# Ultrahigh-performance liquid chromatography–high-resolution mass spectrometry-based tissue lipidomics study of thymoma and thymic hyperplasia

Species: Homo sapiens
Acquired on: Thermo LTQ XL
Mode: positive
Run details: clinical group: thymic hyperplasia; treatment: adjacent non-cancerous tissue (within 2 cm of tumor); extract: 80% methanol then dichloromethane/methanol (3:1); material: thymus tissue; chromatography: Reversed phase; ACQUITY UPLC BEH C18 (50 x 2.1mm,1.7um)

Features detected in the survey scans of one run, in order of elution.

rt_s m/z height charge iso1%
120 763.562 8.3e3 1 45
120 475.283 7.5e3 1 20
120 122.096 6.4e3 - -
120 801.573 4.7e3 1 52
121 742.635 4.4e4 1 33
121 489.335 4.3e4 1 17
121 769.669 2.2e4 - -
121 747.589 1.4e4 1 37
121 505.388 1.4e4 2 65
121 992.743 1.1e4 1 55
121 857.547 5.7e3 1 53
121 381.296 5.2e3 - -
121 809.566 3.7e3 - -
122 429.278 7.0e4 1 12
122 376.341 2.5e4 - -
122 372.292 1.5e4 1 13
122 443.266 1.1e4 1 20
123 563.256 1.4e4 - -
123 678.579 5.9e3 - -
123 788.674 4.7e3 1 47
123 497.264 4.5e3 - -
124 948.716 1.1e4 1 63
124 504.404 5.7e3 1 37
124 679.582 4.3e3 - -
124 605.303 4.0e3 - -
125 540.423 4.2e3 - -
126 483.375 9.6e3 2 49
126 524.428 4.1e3 - -
128 712.600 2.4e4 1 42
129 904.690 1.5e4 1 48
130 478.175 7.3e3 1 20
132 144.138 4.5e3 - -
134 860.664 1.5e4 1 40
138 816.638 1.2e4 1 50
138 521.116 1.1e4 1 30
140 111.091 6.9e4 - -
140 184.073 5.2e3 - -
141 382.286 2.9e4 1 18
141 381.278 5.2e3 - -
144 168.123 9.5e3 - -
145 772.611 1.4e4 1 32
145 578.173 6.6e3 1 28
146 550.142 1.5e4 1 28
147 663.608 4.5e3 - -
148 240.180 7.4e3 - -
149 728.585 1.2e4 1 39
151 662.618 4.7e3 - -
153 150.112 6.0e3 - -
155 196.812 4.7e3 - -
156 684.559 1.3e4 1 39
156 668.564 4.4e3 - -
158 100.111 2.2e4 - -
159 123.091 5.3e3 - -
159 420.358 5.1e3 1 28
159 196.813 4.3e3 - -
160 527.418 1.1e4 1 37
161 640.533 9.5e3 1 37
163 516.424 2.7e4 1 21
163 136.061 5.1e3 - -
165 240.268 5.7e3 - -
165 125.070 4.6e3 - -
165 488.392 4.0e3 - -
167 144.101 1.1e4 - -
167 774.561 9.3e3 1 40
167 196.154 5.7e3 - -
167 688.600 5.2e3 1 51
168 118.086 7.1e4 - -
168 132.101 6.0e4 - -
168 382.285 2.3e4 1 22
168 381.278 2.2e4 - -
169 156.149 9.0e3 - -
169 596.507 8.0e3 1 35
172 196.814 4.8e3 - -
173 475.355 5.6e3 1 23
174 624.569 4.3e3 1 42
175 649.658 1.8e4 1 31
175 312.325 8.1e3 - -
175 624.538 5.1e3 1 36
177 383.399 6.5e4 1 13
177 650.585 1.3e4 1 40
177 355.367 1.0e4 1 24
177 514.366 3.7e3 - -
178 552.481 7.4e3 1 23
179 304.299 6.9e3 1 19
179 798.562 4.8e3 1 30
179 446.374 4.6e3 - -
180 130.158 2.3e4 - -
180 159.149 9.2e3 - -
182 117.138 3.0e4 - -
182 714.616 9.1e3 1 53
184 682.612 5.6e4 1 33
184 114.091 1.5e4 - -
184 510.485 3.8e3 1 37
185 145.169 5.2e4 - -
185 141.138 1.8e4 - -
185 774.561 9.3e3 - -
185 508.454 4.7e3 - -
185 112.094 4.0e3 - -
186 132.138 5.8e3 - -
187 110.059 1.4e4 - -
